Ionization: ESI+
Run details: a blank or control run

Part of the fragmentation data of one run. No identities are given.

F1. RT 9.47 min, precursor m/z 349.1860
349.185 100
347.188 5
347.259 5
91.055 5
235.861 5
162.996 4
221.080 4
273.101 4
319.127 4
211.107 4
133.066 4
234.112 3
311.997 3
323.074 3

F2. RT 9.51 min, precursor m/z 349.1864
349.183 100
134.084 8
289.127 8
347.181 7
331.155 7
211.124 6
292.028 5
347.115 5
347.153 5
165.079 4
177.062 4
241.142 4
291.172 3
333.202 3

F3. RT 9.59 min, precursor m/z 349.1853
349.186 100
347.141 10
347.187 9
295.676 9
289.146 7
189.091 7
301.211 6
209.077 5
205.120 5
315.167 5
307.229 5
149.056 5
324.134 5
83.083 4

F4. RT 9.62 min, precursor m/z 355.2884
355.285 100
265.090 15
353.166 15
185.073 13
353.269 11
308.263 11
127.012 10
140.975 8
183.010 7
227.166 7
98.104 5
353.140 5
353.200 5
353.222 5

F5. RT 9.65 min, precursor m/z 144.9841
121.965 100
131.961 54
144.981 41
123.966 12
133.956 5
132.958 3
103.952 2
116.974 2
134.156 2
122.959 1
124.115 1

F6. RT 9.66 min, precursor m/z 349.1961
347.175 100
165.014 43
189.129 40
278.100 40
235.111 33
331.192 28
347.140 25
217.101 20
161.042 19

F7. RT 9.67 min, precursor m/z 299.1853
299.183 100
229.197 11
179.072 11
297.167 11
134.992 8
232.110 8
297.123 8
194.009 8
252.965 7
284.182 7
119.059 7
197.149 6
229.166 6
253.181 6

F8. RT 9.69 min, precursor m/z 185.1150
185.112 100
161.968 37
143.957 21
114.956 20
132.965 15
115.965 9
141.991 7
139.071 7
158.961 6
74.935 6
128.134 6
143.106 6
179.978 6
117.958 5

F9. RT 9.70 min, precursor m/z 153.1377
153.139 100
95.087 3

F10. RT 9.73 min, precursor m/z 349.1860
349.185 100
109.071 6
347.191 5
347.273 5
246.964 4
300.108 4
291.120 3
111.042 3
291.156 3
293.139 3
124.082 3
237.031 3
287.130 3
331.085 3

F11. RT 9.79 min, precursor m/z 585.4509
585.449 100
558.019 14
449.385 8
419.165 7
583.186 6
415.018 6
251.097 6
451.382 6
582.310 6
296.121 5
485.399 5
538.264 5
562.999 5
133.104 5

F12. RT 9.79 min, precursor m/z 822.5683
822.568 100
819.607 20
820.586 12
819.326 12
117.088 10
260.000 9
293.699 9
820.110 8
820.913 8
418.794 7
818.559 7
364.245 7
554.880 7
409.270 7

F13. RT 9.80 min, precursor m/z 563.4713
209.117 100
563.467 36
237.113 24
293.182 17
507.411 11
191.104 11
238.116 10
195.108 9
225.109 9
500.244 9
508.415 9
101.022 8
561.266 8
165.922 7

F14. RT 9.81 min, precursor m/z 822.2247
819.592 100
818.537 48
704.169 46
620.414 43
820.593 41
393.271 39
820.062 37
820.229 36
463.203 35
764.860 34
388.994 32
782.553 32
113.964 31
193.154 31

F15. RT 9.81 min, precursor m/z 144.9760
121.965 100
131.961 44
123.966 7
133.959 3
122.963 2
103.953 1

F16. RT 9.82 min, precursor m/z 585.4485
585.447 100
217.113 2
558.019 2
583.267 2
583.327 2
253.112 2
249.152 2
265.002 2
173.087 2
177.018 2
250.858 2
583.439 2
82.943 2
222.106 2

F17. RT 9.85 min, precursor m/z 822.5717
822.566 100
820.591 29
820.100 20
819.596 15
115.070 11
117.092 10
175.134 10
782.546 10
403.958 9
583.898 9
820.913 9
821.071 9
815.907 9
782.281 8

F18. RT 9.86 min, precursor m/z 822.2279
822.235 100
820.581 48
820.099 29
819.593 22
820.265 19
819.653 16
175.135 14
259.135 12
283.035 12
315.199 11
443.046 11
117.019 11
251.140 11
447.301 11

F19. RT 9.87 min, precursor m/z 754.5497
754.551 100
752.529 24
752.079 14
297.963 12
712.910 11
346.244 11
409.950 11
202.995 10
611.537 10
339.954 10
724.735 10
218.086 9
485.125 9
750.934 9

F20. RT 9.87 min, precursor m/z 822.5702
822.570 100
820.101 20
820.610 17
819.603 16
438.279 9
306.203 8
588.865 8
820.535 7
782.776 6
785.425 6
820.936 6
728.515 6
495.838 6
801.647 6

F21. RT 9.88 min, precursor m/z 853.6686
853.675 100
850.135 16
811.068 13
850.906 11
850.583 10
176.966 10
849.508 9
828.571 9
367.234 8
799.101 8
851.317 7
850.241 7
217.093 7
421.281 7

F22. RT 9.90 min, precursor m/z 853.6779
853.673 100
850.557 17
850.115 16
812.122 13
444.298 12
851.460 10
341.013 10
783.796 10
331.169 10
379.168 9
399.358 9
851.619 9
371.004 9
849.718 8

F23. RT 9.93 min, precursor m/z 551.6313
551.632 100
298.347 19
299.351 5
296.329 2
179.068 2
535.318 2
297.334 2
548.370 2
548.610 2
549.037 2
549.615 2
486.268 2
383.101 1
173.071 1

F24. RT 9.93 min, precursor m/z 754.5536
754.553 100
753.013 17
516.928 11
752.614 10
661.469 9
234.180 9
328.268 9
251.022 9
554.882 8
179.064 7
340.942 7
581.439 7
195.102 7
363.234 7

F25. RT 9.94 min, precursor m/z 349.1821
349.185 100
347.188 15
159.089 4
199.083 4
347.111 4
347.273 3
291.148 3
288.236 2

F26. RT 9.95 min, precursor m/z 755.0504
755.048 100
753.270 41
753.070 24
753.017 23
753.498 15
583.394 11
641.450 10
716.814 10
751.774 10
751.460 9
585.281 9
752.520 9
197.110 8
249.070 8

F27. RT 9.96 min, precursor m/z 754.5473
754.550 100
753.004 10
736.198 8
227.225 7
641.941 6
752.035 6
748.854 5
751.496 5
401.175 5
728.547 5
752.839 5
491.227 5
525.359 5
250.141 4

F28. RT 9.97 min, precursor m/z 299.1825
299.184 100
184.888 5
256.989 5
217.966 5
203.073 5
253.174 4
297.244 4
116.069 3
133.083 3
135.077 3
239.148 3
241.861 3
287.105 3
218.083 3

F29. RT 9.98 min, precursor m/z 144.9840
121.965 100
131.960 38
144.982 33
123.963 6
133.961 4
122.968 3
103.956 2
116.954 1

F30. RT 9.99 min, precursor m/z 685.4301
345.171 100
682.008 95
319.241 91
681.463 84
683.516 84
173.085 77
224.178 77
250.249 75
217.089 70
233.095 70
311.185 68
291.190 66
602.372 66
316.857 61

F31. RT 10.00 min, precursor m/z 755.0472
755.050 100
753.269 41
753.528 23
563.379 18
624.745 13
752.576 12
753.000 12
692.918 11
753.120 11
239.912 10
322.202 10
738.999 10
753.066 10
474.305 10

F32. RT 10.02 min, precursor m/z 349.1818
349.184 100
347.186 6
157.013 6
347.156 6
155.030 5
173.084 5
333.153 5
289.132 4
133.065 4
295.108 4
209.031 3
134.007 3
233.074 3
333.207 3

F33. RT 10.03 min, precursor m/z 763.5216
101.072 100
336.728 15
482.064 13
351.229 12
380.747 12
761.032 11
494.000 11
358.376 11
523.354 11
394.772 10
625.902 10
761.562 10
97.076 10
267.166 10

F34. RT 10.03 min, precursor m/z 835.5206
173.077 100
832.236 15
831.913 15
816.926 11
833.584 10
487.333 10
304.220 10
832.904 9
185.115 9
831.827 9
174.103 8
465.798 8
732.534 8
175.134 7

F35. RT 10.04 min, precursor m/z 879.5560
217.105 100
822.572 10
875.625 8
822.900 7
828.890 7
608.736 7
312.146 6
298.947 6
834.902 6
784.072 6
786.550 6
877.109 6
217.050 5
393.222 5

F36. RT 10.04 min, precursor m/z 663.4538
663.457 100
495.266 60
551.332 42
439.200 34
327.075 33
607.393 30
552.330 22
383.145 21
496.268 18
251.044 11
608.395 10
660.483 8
384.144 8
268.185 6

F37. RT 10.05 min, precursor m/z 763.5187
101.069 100
102.072 13
474.321 7
724.022 7
760.531 7
554.371 6
365.741 6
117.088 6
322.220 6
377.241 5
97.046 5
761.562 5
293.188 5
380.248 5

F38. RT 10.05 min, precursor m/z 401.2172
399.310 100
352.679 48
377.998 25
115.964 18
353.180 18
378.209 13
401.219 13
354.670 13
286.937 12
368.001 11
121.064 10
208.038 10
387.006 10
193.970 10

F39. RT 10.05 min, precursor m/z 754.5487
754.554 100
753.028 52
752.574 19
751.553 19
751.383 15
685.443 13
87.046 13
237.104 13
723.514 12
329.157 11
474.053 11
669.946 11
751.509 11
227.229 11

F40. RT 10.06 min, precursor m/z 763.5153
101.070 100
102.074 10
98.072 10
273.200 9
409.278 7
493.325 7
611.299 7
157.101 6
496.882 6
325.213 5
695.392 5
447.306 5
135.103 5
264.179 5

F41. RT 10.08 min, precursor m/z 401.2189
352.678 100
399.306 74
353.678 53
353.181 42
389.707 37
360.190 34
354.175 32
378.003 30
357.993 17
369.003 13
361.209 11
367.991 10
380.703 9
370.004 9

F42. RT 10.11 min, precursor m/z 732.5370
732.537 100
552.047 11
730.571 11
709.935 10
641.939 10
728.990 10
727.320 10
690.970 9
466.806 9
687.439 9
206.153 8
401.769 8
525.351 8
295.002 8

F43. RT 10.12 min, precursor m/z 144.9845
121.965 100
131.960 53
144.981 37
123.964 4
133.965 2
122.971 1
98.964 1
123.981 1
123.940 1

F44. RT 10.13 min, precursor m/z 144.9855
121.966 100
131.961 45
123.964 6
133.962 2
122.969 2
119.968 1
117.980 1

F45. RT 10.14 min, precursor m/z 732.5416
732.540 100
197.087 19
728.997 16
715.239 15
528.006 14
660.926 14
721.501 13
365.742 12
351.232 11
380.262 11
409.766 11
530.688 11
277.967 10
330.168 10

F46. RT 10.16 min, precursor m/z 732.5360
732.538 100
306.065 9
162.985 8
181.088 8
217.101 8
493.313 8
239.127 7
730.997 7
285.854 7
728.842 7
720.256 7
553.364 6
81.028 6
113.131 6

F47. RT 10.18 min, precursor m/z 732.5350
732.537 100
496.319 16
583.895 14
253.111 13
595.455 10
87.044 9
729.051 9
116.078 9
593.695 9
378.840 8
397.213 8
529.371 8
586.339 8
90.961 8

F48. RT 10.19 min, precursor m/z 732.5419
732.541 100
247.836 11
730.982 9
663.458 9
675.029 9
493.333 8
255.165 8
286.855 7
293.168 7
264.176 7
730.358 7
443.836 7
458.037 7
669.056 7

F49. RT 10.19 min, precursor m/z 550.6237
550.628 100
298.346 8
299.354 2
267.166 1
533.321 1
135.003 1
123.055 1
536.424 1
299.068 1
542.332 1
189.012 1
211.067 1
256.949 1
316.855 1

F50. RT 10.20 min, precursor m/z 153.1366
153.138 100
136.087 4
111.069 4

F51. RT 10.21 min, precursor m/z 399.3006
149.986 100
193.084 97
377.999 92
397.294 90
397.327 85
101.070 82
306.960 70
80.945 65
228.902 58
379.299 58
229.920 55
341.213 55
158.025 53
285.227 53

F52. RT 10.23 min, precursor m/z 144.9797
121.965 100
144.981 39
131.961 36
123.964 7
133.959 2
123.983 1

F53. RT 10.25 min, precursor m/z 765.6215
765.622 100
762.536 10
474.314 10
101.071 9
763.100 9
307.951 8
322.207 8
186.126 8
453.306 7
724.511 7
80.949 7
466.297 7
351.233 7
307.704 6

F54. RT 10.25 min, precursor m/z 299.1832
299.183 100
253.186 16
297.135 13
256.929 11
239.147 10
283.045 8
121.074 8
129.982 8
200.126 8
205.887 7
191.069 6
280.162 6
117.956 6
256.101 6

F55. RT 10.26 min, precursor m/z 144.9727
121.965 100
131.961 33
123.964 8
122.970 2

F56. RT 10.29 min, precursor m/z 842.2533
842.250 100
840.595 29
840.260 26
839.919 19
115.072 17
452.782 16
332.211 15
839.593 14
839.539 12
444.785 11
621.448 11
839.253 11
839.635 11
839.783 11

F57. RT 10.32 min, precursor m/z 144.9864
121.965 100
131.961 28
123.964 8
132.959 2
133.966 1
103.946 1
124.002 1

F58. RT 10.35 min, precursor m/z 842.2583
842.253 100
839.594 21
284.192 13
840.394 13
699.466 12
223.003 12
840.091 12
725.013 11
790.514 11
203.997 10
299.298 10
765.263 10
768.288 10
447.290 9

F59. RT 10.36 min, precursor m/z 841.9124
841.918 100
840.255 46
837.495 16
718.677 15
672.986 13
795.590 13
148.974 12
362.256 12
513.270 12
258.164 11
715.067 11
81.029 10
837.695 10
839.893 10

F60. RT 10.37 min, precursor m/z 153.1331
153.137 100
111.064 4
135.922 4
111.094 4
